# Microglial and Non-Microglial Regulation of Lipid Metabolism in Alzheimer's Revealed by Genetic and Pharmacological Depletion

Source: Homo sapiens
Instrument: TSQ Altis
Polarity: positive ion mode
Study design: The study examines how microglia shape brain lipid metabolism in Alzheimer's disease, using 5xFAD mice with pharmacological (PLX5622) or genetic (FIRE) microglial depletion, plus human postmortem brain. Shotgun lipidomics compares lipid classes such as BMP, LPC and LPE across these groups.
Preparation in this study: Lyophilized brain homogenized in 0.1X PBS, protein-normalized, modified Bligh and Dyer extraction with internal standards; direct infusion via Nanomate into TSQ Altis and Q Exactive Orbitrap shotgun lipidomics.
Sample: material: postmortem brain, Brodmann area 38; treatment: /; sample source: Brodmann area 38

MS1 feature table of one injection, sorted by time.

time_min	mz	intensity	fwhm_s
0.28	937.0	2.3e5	5
0.28	876.2	2.3e5	18
0.28	567.9	1.9e5	16
0.30	954.9	2.3e5	13
0.30	934.1	2.3e5	17
0.30	551.8	2.3e5	10
0.30	985.1	2.0e5	14
0.32	678.6	2.4e5	29
0.32	996.4	2.4e5	33
0.32	555.0	2.3e5	20
0.33	886.7	2.3e5	4
0.33	872.6	2.3e5	9
0.33	699.2	2.3e5	7
0.33	883.2	2.1e5	11
0.33	546.8	2.0e5	13
0.33	522.6	1.7e5	10
0.35	955.9	2.4e5	16
0.35	867.9	2.3e5	20
0.35	909.4	2.2e5	10
0.35	993.2	2.2e5	14
0.35	988.3	2.1e5	5
0.35	932.4	1.9e5	10
0.37	958.1	2.4e5	23
0.37	995.5	2.4e5	21
0.37	623.1	2.2e5	19
0.37	579.7	2.1e5	13
0.37	968.4	2.0e5	12
0.37	510.0	2.0e5	13
0.38	691.1	2.3e5	13
0.38	902.0	2.3e5	10
0.38	991.9	2.3e5	12
0.38	919.4	2.2e5	22
0.38	976.3	1.9e5	19
0.40	597.2	2.4e5	46
0.40	530.4	1.9e5	13
0.40	608.7	1.7e5	7
0.42	959.1	2.4e5	12
0.42	918.3	2.3e5	25
0.42	882.2	2.3e5	20
0.42	977.7	2.2e5	16
0.42	624.7	1.9e5	17
0.42	532.7	1.9e5	19
0.43	927.3	2.1e5	11
0.43	553.0	2.1e5	7
0.43	510.4	2.0e5	21
0.43	876.5	1.9e5	7
0.43	863.4	1.5e5	6
0.45	940.0	2.4e5	20
0.45	939.1	2.3e5	25
0.45	656.4	2.0e5	7
0.47	603.1	2.3e5	23
0.47	936.2	2.3e5	281
0.47	620.1	2.2e5	15
0.47	644.0	2.1e5	15
0.47	982.0	2.1e5	18
0.47	556.6	1.7e5	9
0.48	726.1	2.3e5	23
0.48	660.1	2.2e5	12
0.48	652.7	2.1e5	6
0.48	980.5	2.0e5	24
0.48	960.0	2.0e5	22
0.50	591.1	2.3e5	37
0.50	919.9	2.3e5	37
0.50	662.5	2.2e5	16
0.50	642.0	2.2e5	26
0.50	613.1	2.1e5	7
0.50	597.9	2.0e5	17
0.50	990.7	1.9e5	27
0.50	550.9	1.9e5	40
0.50	665.8	1.9e5	14
0.50	568.7	1.7e5	9
0.50	559.5	1.7e5	11
0.52	607.1	2.3e5	6
0.52	865.8	2.3e5	17
0.52	721.8	1.9e5	9
0.53	602.4	2.0e5	19
0.53	979.7	2.0e5	13
0.53	516.1	1.7e5	10
0.55	995.9	2.3e5	15
0.55	718.3	2.2e5	8
0.55	578.8	2.2e5	35
0.57	699.2	2.4e5	9
0.57	550.1	2.2e5	44
0.57	584.6	2.1e5	8
0.57	540.2	1.6e5	13
0.57	583.7	1.5e5	9
0.57	515.2	1.5e5	11
0.58	547.2	2.3e5	18
0.60	660.5	2.4e5	17
0.60	847.3	2.3e5	12
0.60	610.9	2.1e5	6
0.60	577.7	2.0e5	8
0.62	662.1	2.3e5	10
0.62	940.4	2.2e5	22
0.62	977.1	2.1e5	17
0.62	635.6	2.1e5	15
0.62	511.2	1.7e5	12
0.63	568.3	2.4e5	16
0.63	619.6	2.2e5	8
0.65	573.0	2.4e5	9
